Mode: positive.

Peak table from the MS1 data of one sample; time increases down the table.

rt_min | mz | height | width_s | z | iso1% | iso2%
11.29 | 144.989 | 8.1e0 | 5 | - | - | -
11.29 | 1010.533 | 7.1e0 | 4 | - | - | -
11.30 | 155.003 | 4.6e1 | 6 | - | - | -
11.30 | 529.261 | 1.3e1 | 3 | - | - | -
11.30 | 403.154 | 1.2e1 | 4 | - | - | -
11.30 | 281.102 | 9.3e0 | 5 | - | - | -
11.31 | 527.254 | 3.5e1 | 10 | - | - | -
11.31 | 490.256 | 8.1e0 | 4 | - | - | -
11.31 | 489.263 | 3.0e1 | 12 | - | - | -
11.31 | 158.004 | 9.1e0 | 6 | - | - | -
11.32 | 507.286 | 3.2e1 | 7 | - | - | -
11.32 | 101.513 | 6.1e0 | 4 | - | - | -
11.33 | 488.269 | 4.4e1 | 5 | - | - | -
11.33 | 507.279 | 2.9e1 | 7 | - | - | -
11.33 | 141.001 | 1.6e1 | 7 | - | - | -
11.33 | 524.324 | 8.1e0 | 2 | - | - | -
11.33 | 240.117 | 7.1e0 | 4 | - | - | -
11.34 | 984.573 | 1.3e1 | 5 | - | - | -
11.34 | 102.136 | 6.1e0 | 6 | - | - | -
11.36 | 102.094 | 1.5e1 | 4 | - | - | -
11.36 | 165.996 | 1.3e1 | 3 | - | - | -
11.36 | 275.206 | 1.0e1 | 5 | - | - | -
11.36 | 596.320 | 1.4e1 | 6 | - | - | -
11.36 | 241.892 | 1.2e1 | 6 | - | - | -
11.37 | 139.992 | 2.9e1 | 4 | - | - | -
11.37 | 115.968 | 2.0e1 | 10 | - | - | -
11.38 | 560.204 | 1.7e1 | 8 | - | - | -
11.38 | 125.972 | 5.1e0 | 5 | - | - | -
11.39 | 529.258 | 1.9e1 | 3 | - | - | -
11.39 | 982.535 | 1.4e1 | 7 | - | - | -
11.40 | 452.255 | 4.1e1 | 5 | - | - | -
11.40 | 102.097 | 1.4e1 | 3 | - | - | -
11.40 | 142.984 | 8.6e0 | 4 | - | - | -
11.41 | 638.190 | 6.8e0 | 6 | - | - | -
11.42 | 258.906 | 6.8e0 | 4 | - | - | -
11.43 | 558.187 | 1.5e1 | 4 | - | - | -
11.43 | 639.213 | 6.1e0 | 5 | - | - | -
11.44 | 158.968 | 3.7e1 | 10 | - | - | -
11.44 | 184.995 | 2.6e1 | 6 | - | - | -
11.44 | 334.250 | 2.3e1 | 6 | - | - | -
